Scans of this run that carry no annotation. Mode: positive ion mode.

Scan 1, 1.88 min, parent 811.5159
811.508	43
804.573	54
726.533	40
708.591	6
701.267	6
700.846	6
670.582	12
669.564	6
662.278	6
638.261	6
618.721	6
616.559	6
614.192	6
596.215	6
567.761	6
554.803	6
542.822	6
539.181	6
510.525	12
376.149	12
369.152	6
360.250	6
355.830	6
349.260	6
317.845	6
278.893	6
262.064	18
210.205	6
185.082	18
184.078	100
177.210	6
134.070	6
126.898	6
121.936	6
90.023	6
59.052	6

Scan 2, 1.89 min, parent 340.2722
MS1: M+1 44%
340.273	23
330.207	8
329.048	8
324.344	8
322.259	100
270.316	8
246.758	8
245.169	16
244.224	8
243.962	8
243.754	16
243.282	8
241.737	8
240.908	16
233.763	7
231.004	8
230.159	7
229.752	7
228.184	7
227.190	23
226.210	8
223.855	7
222.063	7
220.806	7
219.974	7
209.177	65
208.192	8
194.893	8
148.063	8
136.079	8
114.093	31
113.112	8
97.030	8
96.089	16
69.070	16
60.903	8

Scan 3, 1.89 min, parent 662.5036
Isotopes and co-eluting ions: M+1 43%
521.475	100
322.264	5
311.277	3
280.277	3
237.225	3
232.283	3
209.175	3
184.079	30
62.061	3

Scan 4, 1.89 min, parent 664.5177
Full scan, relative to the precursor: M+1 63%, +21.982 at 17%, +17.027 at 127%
664.522	30
523.489	9
521.475	9
184.081	100

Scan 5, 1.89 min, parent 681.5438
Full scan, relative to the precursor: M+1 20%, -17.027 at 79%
681.545	66
664.515	6
608.424	4
187.087	8
186.085	34
185.086	35
184.079	100

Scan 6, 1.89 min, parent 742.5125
742.511	100
683.450	32
681.552	8
601.542	90
600.529	3
559.490	3
185.086	3
184.078	44
162.959	11
86.098	9

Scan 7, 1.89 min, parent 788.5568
770.612	7
742.522	19
683.446	7
647.536	13
601.535	11
186.089	8
185.086	34
184.083	100
86.102	4

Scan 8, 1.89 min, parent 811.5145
793.584	5
788.647	34
731.583	5
726.540	24
670.582	8
667.452	5
647.525	5
614.195	5
592.391	5
491.174	5
480.548	5
263.069	5
262.060	13
186.089	5
185.082	15
184.079	100
155.987	5
125.005	5
79.055	5

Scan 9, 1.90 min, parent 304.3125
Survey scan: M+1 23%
256.279	4
212.247	92
91.057	100
58.067	45

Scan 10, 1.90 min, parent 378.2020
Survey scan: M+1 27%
342.189	19
324.162	19
323.396	19
316.280	19
304.314	96
300.177	58
282.151	38
281.870	16
281.252	16
281.097	16
280.155	16
279.885	16
279.147	16
256.268	38
238.174	19
235.147	19
232.189	19
227.103	19
217.123	58
212.247	100
199.120	38
195.800	19
181.079	19
173.101	19
158.088	19
139.067	19
134.081	58
116.061	19
91.056	77
89.900	19
78.077	19
74.061	58
58.068	38
57.070	16
56.052	38
54.964	16

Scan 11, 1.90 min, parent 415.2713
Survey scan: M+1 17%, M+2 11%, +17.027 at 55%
361.203	15
326.232	13
323.947	13
322.196	13
320.773	13
307.125	13
300.124	15
292.867	13
292.045	13
290.831	13
289.232	13
287.237	13
285.247	13
282.191	30
281.175	15
280.035	15
279.238	13
277.768	15
277.026	13
276.918	13
257.164	15
247.169	30
236.267	15
230.824	15
229.162	15
212.891	15
169.109	100
144.067	15
141.106	46
138.958	15
134.086	30
116.073	15
86.096	30
83.921	15
81.035	15
70.067	30

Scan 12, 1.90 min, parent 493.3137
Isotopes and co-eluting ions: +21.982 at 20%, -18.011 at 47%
475.304	20
452.040	20
381.060	17
377.843	17
377.046	17
376.361	17
376.146	17
372.690	17
371.229	17
370.698	17
368.860	17
366.371	17
365.322	17
364.211	17
363.013	17
360.880	17
360.303	17
343.138	20
341.233	20
339.307	100
320.931	20
313.109	20
265.264	20
247.215	20
229.056	20
199.110	20
190.115	20
169.107	20
155.023	40
139.115	20
97.102	20
91.989	20
84.110	20
57.037	20
53.067	20
45.908	40

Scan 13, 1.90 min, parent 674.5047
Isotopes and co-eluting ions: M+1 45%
674.508	42
648.559	3
608.850	3
608.677	3
565.991	6
533.488	17
419.280	3
339.325	3
309.801	3
281.882	3
253.849	3
242.783	3
240.027	3
226.779	3
196.984	3
184.079	100
104.089	3
96.894	3
86.096	3

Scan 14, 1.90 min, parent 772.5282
754.572	6
713.470	4
700.515	34
641.439	13
631.585	3
517.448	4
495.466	3
184.078	100

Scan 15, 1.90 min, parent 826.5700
808.608	24
772.607	100
754.572	12
751.383	6
741.554	12
734.235	6
728.546	6
714.476	6
713.459	6
711.156	6
706.550	6
692.156	6
673.909	6
645.749	6
631.578	6
627.819	6
619.763	6
598.557	6
580.137	6
535.701	12
516.330	6
512.814	6
463.938	6
430.850	6
409.371	6
408.428	6
391.804	6
378.067	6
339.081	6
213.239	6
184.081	58
178.881	6
156.879	6
94.123	6
72.944	6
68.063	6

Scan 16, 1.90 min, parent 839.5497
826.651	100
826.538	100
780.553	50
767.483	50
764.876	50
759.611	50
754.580	100
741.466	50
698.560	50
690.811	50
665.649	50
644.022	50
606.976	50
585.005	50
576.963	50
531.429	50
524.589	50
509.338	50
491.090	50
485.654	50
476.346	50
419.370	50
411.892	50
406.043	50
394.247	50
386.829	50
324.364	50
237.794	100
224.047	50
222.895	50
186.091	50
185.057	50
184.085	100
126.966	50
67.047	50
41.929	50

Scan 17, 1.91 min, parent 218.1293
173.081	5
157.085	7
147.059	30
146.067	7
145.080	100
130.072	10
118.075	5
86.989	5
74.008	7
69.069	7
58.996	7

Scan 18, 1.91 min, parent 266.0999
250.000	4
222.102	4
213.849	4
203.059	3
202.127	3
201.099	3
200.775	3
198.190	3
196.146	3
192.034	4
190.150	3
188.221	3
184.075	4
183.927	3
179.869	3
176.037	3
175.921	3
164.143	4
150.031	4
147.056	4
145.084	15
144.838	4
136.065	100
123.055	4
120.087	4
101.063	4
100.084	4
95.870	4
93.073	4
88.041	7
87.027	4
78.982	4
73.029	4
69.071	4
59.048	4
45.032	7

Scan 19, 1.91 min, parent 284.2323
269.104	20
266.260	20
266.092	40
223.098	20
221.069	40
211.083	60
207.052	17
206.070	17
204.066	20
203.141	17
194.892	17
183.083	20
167.122	20
163.088	20
161.141	20
152.059	20
148.066	20
147.105	20
139.113	20
136.067	100
135.093	20
123.086	20
121.106	20
100.078	20
97.098	20
95.086	40
91.053	20
85.104	20
81.072	20
73.029	20
71.089	20
69.077	20
60.084	40
57.088	20
55.042	20
43.041	20

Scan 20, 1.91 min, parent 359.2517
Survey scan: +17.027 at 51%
359.255	50
342.219	50
342.118	25
334.087	25
314.229	50
313.158	25
308.234	25
298.201	25
297.109	25
296.216	100
288.104	25
284.338	75
279.203	25
271.095	75
269.141	25
261.177	25
260.122	25
255.202	21
253.172	50
239.096	25
238.229	100
233.073	25
221.192	25
210.219	25
147.117	25
135.119	50
133.098	25
109.850	25
97.010	75
95.090	25
89.060	25
88.047	25
87.030	25
85.101	25
83.090	25
51.019	25

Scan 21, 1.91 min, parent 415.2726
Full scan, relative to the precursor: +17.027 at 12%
313.240	24
308.735	12
303.118	12
301.125	10
300.201	24
299.975	10
299.177	12
298.868	10
298.283	10
297.049	10
296.855	10
296.209	12
295.967	12
294.186	12
282.191	47
269.012	12
247.140	12
238.221	12
231.185	12
229.161	24
169.101	100
157.138	24
154.152	12
141.106	59
134.079	35
105.071	24
99.039	12
88.014	12
86.103	35
70.069	35
67.061	12
51.037	10
50.018	10
47.943	10
47.039	10
45.970	10

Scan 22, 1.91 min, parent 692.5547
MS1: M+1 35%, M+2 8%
692.550	54
184.079	100

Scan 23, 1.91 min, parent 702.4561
692.554	19
561.508	4
184.081	100

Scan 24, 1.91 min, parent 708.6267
702.531	26
561.518	4
186.085	15
185.083	26
184.077	100

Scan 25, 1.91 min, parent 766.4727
723.557	3
708.571	49
707.498	5
625.538	100
583.482	3
450.323	3
339.309	5
269.233	3
203.185	3
186.089	12
185.078	12
184.077	31

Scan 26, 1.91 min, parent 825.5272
808.538	11
807.623	29
793.483	6
792.518	6
776.615	100
775.550	6
766.944	6
766.434	6
758.533	6
744.521	6
740.580	6
727.536	11
704.536	11
701.529	6
666.043	6
631.591	5
627.564	11
621.383	5
618.262	5
617.466	5
613.011	5
610.539	5
600.672	5
599.233	5
595.205	5
594.571	5
593.759	5
593.461	6
592.550	5
591.282	5
589.824	5
589.349	5
441.801	11
341.305	6
184.079	55
104.108	6

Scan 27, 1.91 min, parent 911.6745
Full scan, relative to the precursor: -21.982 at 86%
911.672	100
867.566	25
825.635	75
807.603	50
793.483	25
780.815	25
768.427	25
766.539	25
713.852	25
652.271	21
650.890	21
648.554	21
646.105	21
644.024	21
643.557	21
643.158	21
642.812	21
639.478	21
636.584	21
635.762	25
585.239	25
487.396	25
450.401	25
433.786	25
420.896	25
394.235	25
380.694	25
367.722	25
363.693	25
274.759	25
233.791	25
221.084	25
218.211	50
185.083	50
184.068	25
147.178	25

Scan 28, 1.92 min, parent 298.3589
298.358	71
180.178	4
145.036	4
136.069	100
85.105	4
75.029	4
74.099	8
61.011	8

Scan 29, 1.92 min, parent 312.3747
312.375	100
298.356	20
294.316	6
277.224	3
267.125	3
241.152	3
240.208	2
237.987	2
236.052	2
235.205	2
234.731	2
233.174	2
219.122	3
218.868	2
218.178	2
217.071	2
216.188	2
216.076	2
214.764	3
211.833	2
208.770	2
207.149	2
204.106	3
179.018	3
150.062	3
136.065	17
89.060	3
85.107	6
71.088	3
69.069	3
60.080	6
57.075	3
55.053	3
44.050	3
43.053	3
42.020	3

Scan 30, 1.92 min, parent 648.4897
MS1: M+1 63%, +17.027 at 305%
631.362	14
630.461	7
628.321	7
615.254	7
587.335	7
555.497	14
548.244	7
541.839	7
538.700	7
526.660	7
507.467	21
499.499	7
451.353	7
442.194	6
442.076	6
440.662	6
439.403	6
438.284	6
349.974	7
349.193	7
346.868	7
319.698	7
312.380	28
228.743	14
226.153	7
205.039	7
199.052	7
184.077	100
171.864	7
161.205	7
159.985	7
133.090	7
116.088	7
104.114	7
67.099	7
46.039	7

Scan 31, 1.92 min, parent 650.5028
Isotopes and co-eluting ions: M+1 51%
648.447	3
184.081	100
86.097	3

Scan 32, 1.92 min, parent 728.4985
678.538	100
184.079	86

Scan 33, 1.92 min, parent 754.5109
728.552	40
695.479	34
669.475	8
613.508	4
571.496	15
184.079	100
146.987	6
86.099	6

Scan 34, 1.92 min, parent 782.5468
754.567	31
695.493	3
262.057	6
185.083	3
184.079	100

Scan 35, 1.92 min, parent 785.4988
782.603	50
700.525	6
644.559	8
185.083	13
184.079	100

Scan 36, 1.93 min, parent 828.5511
810.633	21
785.609	100
769.519	9
754.586	9
743.517	9
730.571	9
727.562	9
700.525	13
644.559	9
546.810	4
526.857	4
458.372	4
453.696	4
445.890	4
436.031	4
428.722	4
423.975	4
423.804	4
420.674	4
411.848	4
373.965	4
285.190	4
281.219	4
279.896	4
274.112	4
270.947	4
231.093	4
226.836	4
222.186	9
193.078	4
185.083	9
184.083	39
178.081	4
166.891	4
158.022	4
133.075	4

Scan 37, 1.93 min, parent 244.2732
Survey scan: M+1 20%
244.276	40
209.262	20
198.137	20
190.817	20
169.202	17
169.068	17
166.823	17
166.045	17
165.793	17
165.061	17
164.105	17
161.191	17
160.090	17
159.041	20
157.860	17
156.897	17
156.074	20
154.928	17
154.100	17
153.051	17
150.070	17
145.063	17
144.070	20
143.053	17
130.071	100
121.097	20
85.100	20
81.072	20
79.060	20
74.029	20
71.089	40
69.070	40
62.061	40
58.068	20
57.071	60
43.055	20

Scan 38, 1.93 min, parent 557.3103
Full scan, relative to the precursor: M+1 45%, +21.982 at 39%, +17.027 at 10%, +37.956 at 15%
557.304	38
465.258	19
385.288	100
311.254	19
293.232	19
277.709	10
269.250	10
265.051	10
247.074	10
240.040	10
229.166	10
229.057	29
227.151	10
225.169	10
219.130	10
213.907	10
213.173	19
212.012	10
199.163	19
195.106	10
185.131	10
175.152	10
173.136	10
173.033	19
171.117	10
168.922	10
159.126	10
155.014	29
133.098	10
130.066	10
109.101	10
103.966	10
98.993	19
79.055	10
71.062	10
67.039	10

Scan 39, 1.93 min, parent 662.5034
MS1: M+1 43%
662.512	5
521.477	100
311.269	3
285.252	4
184.075	15

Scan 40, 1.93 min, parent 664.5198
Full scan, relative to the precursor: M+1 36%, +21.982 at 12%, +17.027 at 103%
664.514	29
662.527	3
608.427	3
552.355	3
523.488	8
521.468	17
184.081	100

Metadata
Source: Homo sapiens
MS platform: ABI Sciex 6600 TripleTOF
Material: breast cancer cells
Strain: MCF-7
Genotype: YEATS9 knockdown
Run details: sample source: MCF-7 cell; chromatography: Reversed phase; ACQUITY UPLC BEH Amide (100 x 2.1mm,1.7um)
Title: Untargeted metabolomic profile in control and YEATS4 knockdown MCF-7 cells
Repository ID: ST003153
